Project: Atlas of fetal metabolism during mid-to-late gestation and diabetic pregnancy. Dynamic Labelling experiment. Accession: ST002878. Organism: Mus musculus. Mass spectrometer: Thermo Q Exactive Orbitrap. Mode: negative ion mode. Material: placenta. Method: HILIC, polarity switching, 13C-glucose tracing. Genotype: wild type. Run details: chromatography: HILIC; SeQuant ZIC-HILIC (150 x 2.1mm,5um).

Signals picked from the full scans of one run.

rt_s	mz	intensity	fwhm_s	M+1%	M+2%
455	136.9605	2.8e4	28	-	-
455	168.0803	2.1e4	930	-	-
458	174.0149	2.0e5	16	-	-
458	247.0381	1.8e5	13	17	-
458	89.0423	1.2e5	16	-	-
458	208.9608	1.1e5	16	-	-
458	185.0552	8.8e4	26	-	-
458	155.0139	8.1e4	16	-	-
458	183.0396	7.1e4	13	-	-
458	312.0590	5.6e4	13	-	-
458	372.0796	3.9e4	22	-	-
458	347.8890	3.7e4	28	-	-
458	382.5486	2.8e4	20	-	-
458	296.0849	2.5e4	20	-	-
458	308.0974	2.0e4	30	-	-
458	141.0653	1.8e4	26	-	-
461	211.9951	1.1e5	9	-	-
461	480.1811	8.5e4	22	24	-
461	192.9865	6.1e4	30	-	-
461	316.1134	5.9e4	22	-	-
461	195.0404	3.9e4	30	-	-
461	256.0927	3.5e4	20	-	-
461	162.0756	3.1e4	19	-	-
461	157.0603	1.7e4	13	-	-
461	144.0550	1.4e4	23	-	-
465	210.9999	1.6e5	30	-	-
465	253.0488	1.3e5	13	-	-
465	149.0345	8.1e4	10	-	-
465	212.0428	7.5e4	20	-	-
465	196.0686	5.7e4	17	-	-
465	398.7898	4.8e4	35	-	-
465	596.0171	3.9e4	13	-	-
465	580.0436	3.5e4	17	-	-
465	561.0711	3.2e4	17	-	-
465	464.7610	3.2e4	26	-	-
465	498.0412	2.9e4	17	-	-
465	239.0153	2.6e4	22	-	-
465	344.8217	2.3e4	23	-	-
465	258.0583	2.3e4	16	-	-
465	125.8988	1.7e4	32	-	-
465	400.7880	1.6e4	19	-	-
465	214.0100	1.4e4	16	-	-
465	221.1533	1.3e4	30	-	-
468	416.0247	1.9e5	24	-	-
468	150.0326	1.5e5	17	-	-
468	173.0915	1.4e5	20	-	-
468	171.0395	8.2e4	24	-	-
468	326.8501	6.6e4	23	-	-
468	571.0795	5.6e4	20	-	-
468	587.0536	5.5e4	17	-	-
468	530.1030	4.7e4	20	-	-
468	382.8162	4.1e4	23	-	-
468	461.9470	4.0e4	17	-	-
468	547.0351	3.9e4	14	-	-
468	188.0096	3.6e4	14	-	-
468	80.0103	3.2e4	175	-	-
468	366.8421	2.4e4	20	-	-
468	269.8789	2.3e4	33	-	-
468	445.9727	2.2e4	14	-	-
468	126.0016	1.9e4	33	-	-
468	262.8766	1.6e4	26	-	-
468	381.2013	1.4e4	33	-	-
472	115.0489	9.3e4	17	-	-
472	360.9829	7.0e4	14	-	-
472	345.0087	7.0e4	20	-	-
472	276.1096	6.2e4	27	-	-
472	120.0277	5.2e4	20	-	-
472	74.0314	3.7e4	20	-	-
472	268.0849	3.5e4	14	-	-
472	230.0209	3.1e4	23	-	-
472	326.0371	2.8e4	20	-	-
472	299.0258	2.0e4	17	-	-
472	242.0769	1.8e4	20	-	-
472	318.0583	1.6e4	14	-	-
475	172.9563	1.6e5	27	-	-
475	232.0091	1.4e5	10	-	-
475	154.9457	1.2e5	27	-	-
475	113.0228	8.9e4	34	-	-
475	278.0327	8.5e4	17	-	-
475	192.0164	8.1e4	20	-	-
475	120.9792	7.8e4	10	-	-
475	247.9831	7.4e4	10	-	-
475	244.9045	7.1e4	27	-	-
475	190.0164	7.1e4	17	-	-
475	138.0268	6.3e4	14	-	-
475	154.0008	5.8e4	17	-	-
475	113.0422	5.4e4	17	-	-
475	216.1339	5.1e4	14	-	-
475	310.8763	3.2e4	17	-	-
475	130.0606	3.0e4	17	-	-
475	132.0650	2.0e4	20	-	-
475	196.0439	2.0e4	21	-	-
475	175.0606	1.8e4	14	-	-
475	425.1286	1.7e4	20	-	-
475	383.1177	1.5e4	20	-	-
475	184.9665	1.5e4	17	-	-
475	111.0436	1.3e4	23	-	-
478	427.0400	1.8e5	24	-	-
478	282.0372	1.4e5	14	-	-
478	611.0876	9.5e4	23	-	-
